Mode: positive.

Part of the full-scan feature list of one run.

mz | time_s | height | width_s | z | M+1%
707.466 | 835 | 1.1e1 | 3 | - | -
337.278 | 836 | 3.5e1 | 4 | - | -
128.957 | 836 | 9.1e0 | 6 | - | -
634.417 | 837 | 1.6e1 | 3 | - | -
112.519 | 837 | 3.4e1 | 32 | - | -
383.266 | 837 | 1.1e1 | 3 | - | -
182.969 | 838 | 3.0e1 | 5 | - | -
223.991 | 838 | 2.7e1 | 4 | - | -
746.574 | 838 | 1.2e1 | 6 | - | -
633.415 | 838 | 3.2e1 | 4 | - | -
142.989 | 838 | 1.5e1 | 7 | - | -
186.980 | 839 | 3.8e1 | 12 | - | -
467.271 | 839 | 3.5e1 | 5 | - | -
145.957 | 839 | 2.1e1 | 16 | - | -
511.736 | 839 | 1.2e1 | 4 | - | -
408.369 | 839 | 1.1e1 | 3 | - | -
540.202 | 839 | 4.4e1 | 4 | - | -
158.960 | 839 | 1.8e1 | 4 | - | -
917.523 | 839 | 1.0e1 | 3 | - | -
615.407 | 840 | 2.8e1 | 5 | - | -
113.965 | 840 | 1.8e1 | 5 | - | -
619.437 | 840 | 1.2e1 | 8 | - | -
507.256 | 840 | 9.3e0 | 3 | - | -
1021.451 | 840 | 2.4e1 | 6 | - | -
966.564 | 840 | 2.4e1 | 4 | - | -
790.575 | 840 | 1.6e1 | 4 | - | -
270.599 | 841 | 3.0e1 | 5 | - | -
271.599 | 841 | 1.6e1 | 5 | - | -
182.965 | 841 | 3.6e1 | 12 | - | -
115.968 | 841 | 2.1e1 | 5 | - | -
110.019 | 841 | 1.9e1 | 4 | - | -
947.546 | 841 | 1.3e1 | 5 | - | -
114.020 | 841 | 9.1e0 | 4 | - | -
537.196 | 842 | 4.2e1 | 7 | - | -
536.194 | 842 | 2.9e1 | 8 | - | -
600.411 | 842 | 2.7e1 | 4 | - | -
512.223 | 842 | 1.9e1 | 4 | - | -
658.511 | 842 | 1.2e1 | 5 | - | -
538.192 | 842 | 1.6e1 | 4 | - | -
482.407 | 842 | 1.0e1 | 4 | - | -
337.284 | 843 | 4.8e1 | 7 | - | -
506.260 | 843 | 3.6e1 | 6 | - | -
578.191 | 843 | 2.8e1 | 3 | - | -
284.915 | 843 | 1.8e1 | 12 | - | -
291.113 | 843 | 1.4e1 | 3 | - | -
702.539 | 843 | 1.4e1 | 5 | - | -
144.984 | 843 | 1.3e1 | 7 | - | -
271.093 | 844 | 5.8e1 | 5 | - | -
143.966 | 844 | 4.4e1 | 4 | - | -
641.119 | 844 | 2.2e1 | 3 | - | -
511.719 | 844 | 1.7e1 | 3 | - | -
142.993 | 844 | 1.4e1 | 5 | - | -
967.522 | 844 | 1.2e1 | 6 | - | -
581.429 | 844 | 1.0e1 | 7 | - | -
467.275 | 844 | 5.1e1 | 8 | - | -
685.119 | 844 | 1.9e1 | 4 | - | -
245.227 | 844 | 1.7e1 | 4 | - | -
578.199 | 845 | 3.2e1 | 6 | - | -
639.129 | 845 | 2.9e1 | 7 | - | -
536.182 | 845 | 2.3e1 | 9 | - | -
165.995 | 845 | 1.4e1 | 7 | - | -
101.508 | 845 | 1.2e1 | 7 | - | -
599.404 | 845 | 4.8e1 | 6 | - | -
336.162 | 845 | 4.2e1 | 5 | - | -
615.416 | 845 | 3.4e1 | 6 | - | -
101.072 | 845 | 2.5e1 | 37 | - | -
291.611 | 845 | 2.2e1 | 11 | 2 | 59
610.358 | 845 | 2.0e1 | 3 | - | -
245.886 | 845 | 1.6e1 | 4 | - | -
485.283 | 845 | 1.3e1 | 5 | - | -
512.737 | 845 | 1.3e1 | 4 | - | -
453.409 | 845 | 1.1e1 | 3 | - | -
290.614 | 846 | 5.0e1 | 14 | - | -
333.154 | 846 | 3.1e1 | 6 | - | -
1023.451 | 846 | 2.2e1 | 5 | - | -
117.959 | 846 | 1.0e1 | 4 | - | -
579.182 | 846 | 1.0e1 | 3 | - | -
137.973 | 846 | 8.1e0 | 5 | - | -
332.149 | 846 | 2.6e1 | 6 | - | -
374.311 | 846 | 1.3e1 | 5 | - | -
457.238 | 846 | 1.1e1 | 4 | - | -
336.155 | 847 | 4.2e1 | 4 | - | -
1021.457 | 847 | 3.4e1 | 6 | - | -
452.393 | 847 | 2.9e1 | 9 | - | -
658.527 | 847 | 1.4e1 | 4 | - | -
261.225 | 847 | 4.3e1 | 10 | - | -
1024.440 | 847 | 1.3e1 | 3 | - | -
109.103 | 847 | 1.3e1 | 6 | - | -
988.541 | 847 | 1.0e1 | 5 | - | -
947.527 | 848 | 2.6e1 | 10 | - | -
338.150 | 848 | 2.0e1 | 3 | - | -
101.009 | 848 | 1.3e1 | 8 | - | -
687.122 | 848 | 1.3e1 | 4 | - | -
817.410 | 848 | 2.5e1 | 3 | - | -
145.963 | 848 | 1.7e1 | 5 | - | -
312.269 | 849 | 4.5e1 | 7 | - | -
537.198 | 849 | 4.0e1 | 7 | 1 | 41
987.526 | 849 | 2.2e1 | 6 | - | -
270.600 | 849 | 3.2e1 | 14 | - | -
816.423 | 849 | 9.8e0 | 4 | - | -
498.322 | 850 | 5.7e1 | 5 | - | -
526.428 | 850 | 2.2e1 | 9 | - | -
502.226 | 850 | 1.9e1 | 6 | - | -
894.435 | 850 | 1.3e1 | 4 | - | -
139.993 | 850 | 5.6e1 | 5 | - | -
100.012 | 850 | 1.8e1 | 27 | - | -
386.200 | 851 | 3.3e1 | 3 | - | -
1047.609 | 851 | 3.3e1 | 6 | 1 | 55
270.605 | 851 | 2.9e1 | 6 | - | -
115.965 | 851 | 2.4e1 | 7 | - | -
543.207 | 851 | 2.1e1 | 6 | - | -
241.887 | 851 | 1.5e1 | 4 | - | -
425.282 | 851 | 2.5e1 | 3 | - | -
632.407 | 851 | 1.5e1 | 3 | - | -
553.426 | 851 | 9.1e0 | 8 | - | -
1045.613 | 852 | 5.2e1 | 5 | - | -
601.415 | 852 | 3.6e1 | 4 | - | -
744.526 | 852 | 3.4e1 | 5 | - | -
798.538 | 852 | 2.3e1 | 3 | - | -
867.328 | 852 | 3.4e1 | 9 | - | -
336.158 | 852 | 3.3e1 | 4 | - | -
140.997 | 852 | 3.1e1 | 5 | - | -
333.154 | 852 | 2.3e1 | 4 | - | -
691.413 | 852 | 2.1e1 | 9 | - | -
179.145 | 852 | 1.3e1 | 3 | - | -
383.694 | 852 | 1.0e1 | 3 | - | -
667.393 | 853 | 4.6e1 | 5 | - | -
707.404 | 853 | 3.9e1 | 3 | - | -
1021.469 | 853 | 3.2e1 | 11 | - | -
1046.614 | 853 | 4.0e1 | 5 | - | -
1250.654 | 853 | 3.8e1 | 7 | - | -
1094.658 | 853 | 2.8e1 | 4 | - | -
449.260 | 854 | 5.1e1 | 10 | - | -
1444.913 | 854 | 2.6e1 | 3 | - | -
716.457 | 854 | 2.4e1 | 5 | - | -
639.137 | 854 | 2.3e1 | 8 | - | -
624.333 | 854 | 2.0e1 | 8 | - | -
254.093 | 854 | 1.9e1 | 7 | - | -
291.114 | 854 | 1.3e1 | 8 | - | -
741.414 | 854 | 5.8e1 | 10 | - | -
498.314 | 854 | 5.3e1 | 7 | - | -
1194.749 | 854 | 4.6e1 | 7 | - | -
764.397 | 854 | 4.2e1 | 5 | - | -
738.426 | 854 | 3.2e1 | 4 | - | -
561.335 | 854 | 2.8e1 | 8 | - | -
245.229 | 854 | 2.7e1 | 4 | - | -
243.891 | 854 | 2.3e1 | 3 | - | -
245.882 | 854 | 1.9e1 | 6 | - | -
668.415 | 854 | 1.4e1 | 5 | - | -
806.390 | 855 | 6.0e1 | 9 | - | -
767.398 | 855 | 5.8e1 | 5 | - | -
1095.165 | 855 | 3.5e1 | 3 | - | -
738.953 | 855 | 2.8e1 | 4 | - | -
831.313 | 855 | 2.4e1 | 4 | - | -
489.367 | 855 | 1.9e1 | 8 | - | -
656.400 | 855 | 1.2e1 | 6 | - | -
708.395 | 855 | 1.0e1 | 3 | - | -
573.397 | 856 | 5.1e1 | 8 | - | -
649.407 | 856 | 5.0e1 | 7 | - | -
1250.683 | 856 | 3.4e1 | 3 | - | -
765.383 | 856 | 3.1e1 | 6 | - | -
513.393 | 856 | 2.6e1 | 10 | - | -
869.339 | 856 | 2.2e1 | 5 | - | -
1215.702 | 856 | 1.7e1 | 5 | - | -
355.290 | 856 | 5.7e1 | 6 | - | -
312.262 | 856 | 3.4e1 | 4 | - | -
1195.738 | 856 | 3.0e1 | 5 | 1 | 54
291.201 | 856 | 1.8e1 | 5 | - | -
181.119 | 856 | 1.5e1 | 5 | - | -
592.576 | 856 | 1.1e1 | 6 | - | -
221.152 | 856 | 9.1e0 | 3 | - | -
815.405 | 857 | 5.0e1 | 5 | - | -
583.414 | 857 | 4.2e1 | 4 | - | -
487.354 | 857 | 2.8e1 | 6 | - | -
452.407 | 857 | 1.5e1 | 4 | - | -
598.400 | 857 | 2.9e1 | 7 | - | -
117.966 | 857 | 1.1e1 | 6 | - | -
1352.619 | 857 | 9.1e0 | 4 | - | -
1023.481 | 858 | 2.4e1 | 6 | - | -
511.236 | 858 | 1.8e1 | 4 | - | -
273.082 | 858 | 1.7e1 | 3 | - | -
1250.656 | 858 | 2.8e1 | 3 | - | -
578.198 | 859 | 2.9e1 | 4 | 1 | 41
271.602 | 859 | 1.7e1 | 9 | - | -
158.962 | 859 | 1.8e1 | 7 | - | -
264.240 | 859 | 1.5e1 | 9 | - | -
355.286 | 860 | 5.2e1 | 5 | - | -
512.241 | 860 | 1.7e1 | 5 | - | -
582.218 | 860 | 8.1e0 | 4 | - | -
967.535 | 861 | 2.8e1 | 8 | - | -
536.188 | 861 | 2.2e1 | 12 | - | -
365.252 | 861 | 1.8e1 | 3 | - | -
382.256 | 861 | 1.6e1 | 5 | - | -
513.250 | 861 | 1.3e1 | 5 | - | -
102.129 | 861 | 1.1e1 | 9 | - | -
186.986 | 862 | 3.1e1 | 7 | - | -
1025.483 | 862 | 1.0e1 | 7 | - | -
965.540 | 862 | 5.3e1 | 10 | - | -
485.289 | 862 | 4.1e1 | 11 | - | -
241.892 | 862 | 1.4e1 | 5 | - | -
